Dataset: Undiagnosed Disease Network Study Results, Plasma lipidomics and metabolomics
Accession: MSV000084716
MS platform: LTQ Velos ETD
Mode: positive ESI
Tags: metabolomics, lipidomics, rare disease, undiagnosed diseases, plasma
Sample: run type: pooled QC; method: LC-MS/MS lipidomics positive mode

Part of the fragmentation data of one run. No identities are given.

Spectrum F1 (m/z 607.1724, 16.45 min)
Product m/z, Height
132.9743, 0.074
148.9904, 0.061
163.0319, 0.839
163.8119, 0.015
180.9831, 0.066
207.0203, 0.044
222.9831, 0.038
225.1887, 0.014
237.0807, 1.000
281.1527, 0.060
298.9742, 0.010
311.1084, 0.833
311.8932, 0.013
355.0959, 0.036
385.0780, 0.754
429.2083, 0.046
503.1799, 0.033

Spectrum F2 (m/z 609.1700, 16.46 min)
Product m/z, Height
149.0448, 0.193
151.0417, 0.051
163.0605, 1.000
164.0599, 0.135
165.0572, 0.232
181.0712, 0.181
182.0706, 0.033
183.0675, 0.040
207.0323, 0.038
221.0843, 0.083
225.0428, 0.140
226.0434, 0.036
227.0399, 0.062
237.0794, 0.429
238.0800, 0.149
239.0758, 0.173
281.0512, 0.211
282.0513, 0.081
283.0483, 0.147
299.0628, 0.107
300.0628, 0.060
301.0591, 0.119
311.0982, 0.130
312.0990, 0.063
313.0952, 0.099
343.0134, 0.036
387.1130, 0.034
417.0339, 0.040

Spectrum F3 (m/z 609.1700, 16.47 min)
Product m/z, Height
132.9292, 0.076
133.9508, 0.030
135.0106, 0.023
149.0041, 0.106
162.9942, 1.000
164.0012, 0.193
165.0762, 0.219
180.9513, 0.130
207.0509, 0.064
208.1933, 0.048
223.1112, 0.028
227.0299, 0.028
237.0524, 0.997
238.0883, 0.447
239.1015, 0.560
281.2039, 0.060
282.1137, 0.025
282.9461, 0.047
311.0635, 0.561
312.0631, 0.318
313.1271, 0.631
385.0785, 0.434
386.0906, 0.337
387.0643, 0.815
430.1315, 0.033
431.0779, 0.043
505.1106, 0.027
590.2955, 0.033

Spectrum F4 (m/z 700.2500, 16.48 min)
Product m/z, Height
157.0039, 0.124
184.0862, 0.062
308.3318, 0.072
355.1766, 0.102
461.2656, 0.113
473.3702, 0.130
505.8584, 0.339
536.3070, 0.026
568.3494, 0.067
575.4434, 0.120
576.5450, 1.000
597.0558, 0.078
613.4018, 0.243
619.2155, 0.052
640.3479, 0.504
651.2286, 0.122
654.8591, 0.092
681.5552, 0.302
682.8281, 0.315
683.6357, 0.224

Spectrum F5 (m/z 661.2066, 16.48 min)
Product m/z, Height
237.0586, 0.026
238.1180, 0.021
239.1027, 0.072
240.0460, 0.046
241.1390, 0.043
375.1546, 0.018
611.2897, 0.054
612.2488, 0.108
613.1389, 1.000

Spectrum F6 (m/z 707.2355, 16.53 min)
Product m/z, Height
163.1851, 0.049
184.0779, 0.393
185.1681, 0.046
322.2221, 0.056
386.3723, 0.029
419.1381, 0.043
449.3589, 0.055
501.7722, 0.032
524.6190, 0.103
538.9307, 0.046
574.2864, 0.054
595.3445, 0.044
622.1690, 0.073
622.7967, 0.031
644.5228, 0.030
646.6474, 0.058
647.4401, 0.197
648.5135, 1.000
649.3583, 0.074
650.6763, 0.044
651.3291, 0.342
658.0797, 0.040
660.3859, 0.039
671.4326, 0.049
688.5115, 0.220
689.5014, 0.203
690.7271, 0.075
697.4393, 0.089

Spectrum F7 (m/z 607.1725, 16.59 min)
Product m/z, Height
133.0493, 0.022
147.0656, 0.038
149.0448, 0.214
163.0604, 1.000
167.0559, 0.027
181.0711, 0.193
207.0325, 0.075
209.0121, 0.019
221.0844, 0.101
223.0267, 0.028
225.0429, 0.176
237.0793, 0.564
239.0952, 0.024
241.0380, 0.043
281.0511, 0.326
285.0095, 0.013
297.0456, 0.038
299.0616, 0.213
311.0980, 0.250
326.9660, 0.011
341.0180, 0.068
344.9773, 0.020
355.0708, 0.039
359.0279, 0.043
371.0655, 0.011
385.1152, 0.036
415.0372, 0.026

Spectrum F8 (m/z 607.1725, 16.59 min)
Product m/z, Height
132.9622, 0.070
148.9195, 0.065
162.9433, 0.802
180.9608, 0.039
206.9315, 0.047
222.9971, 0.018
225.0096, 0.015
236.9843, 1.000
280.9585, 0.050
295.0587, 0.013
299.0056, 0.014
311.0173, 0.806
355.0906, 0.032
384.9836, 0.726
414.8830, 0.010
429.0239, 0.040
503.0694, 0.035
551.2384, 0.043
588.5627, 0.012
589.5122, 0.017

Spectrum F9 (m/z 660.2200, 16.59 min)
Product m/z, Height
96.0982, 0.012
163.0604, 0.068
165.0571, 0.039
181.8056, 0.016
221.0421, 0.014
237.0792, 0.815
238.0798, 0.487
239.0758, 1.000
240.0766, 0.223
241.0723, 0.127
265.9453, 0.012
270.1786, 0.012
283.0476, 0.015
311.0974, 0.031
312.0988, 0.032
313.0951, 0.071
315.0943, 0.025
387.1242, 0.014
411.9392, 0.013
577.2894, 0.014

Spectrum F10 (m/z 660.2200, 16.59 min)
Product m/z, Height
237.1014, 0.053
238.0780, 0.036
239.1080, 0.101
240.1293, 0.023
313.2589, 0.013
373.1012, 0.018
374.0861, 0.011
449.2147, 0.011
609.0693, 0.027
610.3013, 0.120
611.1673, 1.000

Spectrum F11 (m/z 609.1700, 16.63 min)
Product m/z, Height
149.0450, 0.218
151.0410, 0.062
163.0605, 1.000
164.0597, 0.129
165.0569, 0.229
181.0707, 0.174
183.0672, 0.049
193.1709, 0.029
207.0320, 0.057
221.0849, 0.086
225.0428, 0.126
226.0446, 0.055
227.0367, 0.047
237.0794, 0.521
238.0809, 0.112
239.0773, 0.226
281.0524, 0.206
282.0521, 0.086
283.0485, 0.142
299.0636, 0.126
300.0625, 0.040
301.0575, 0.102
311.0977, 0.104
312.1001, 0.057
313.0948, 0.086
341.0221, 0.036
343.0161, 0.045
352.2497, 0.029

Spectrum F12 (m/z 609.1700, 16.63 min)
Product m/z, Height
133.0397, 0.084
135.0135, 0.060
148.9862, 0.038
162.9654, 0.936
163.9718, 0.277
165.0025, 0.229
181.0091, 0.062
207.0603, 0.046
237.0621, 1.000
238.0579, 0.382
239.1394, 0.499
282.9981, 0.061
311.1018, 0.456
312.0508, 0.341
313.1205, 0.596
355.1236, 0.067
357.2614, 0.042
385.0597, 0.395
386.0951, 0.220
387.0393, 0.504
429.1252, 0.057
524.0048, 0.041
549.1077, 0.051
551.1664, 0.043
590.5240, 0.059
591.4177, 0.088
592.3704, 0.185
600.1526, 0.039
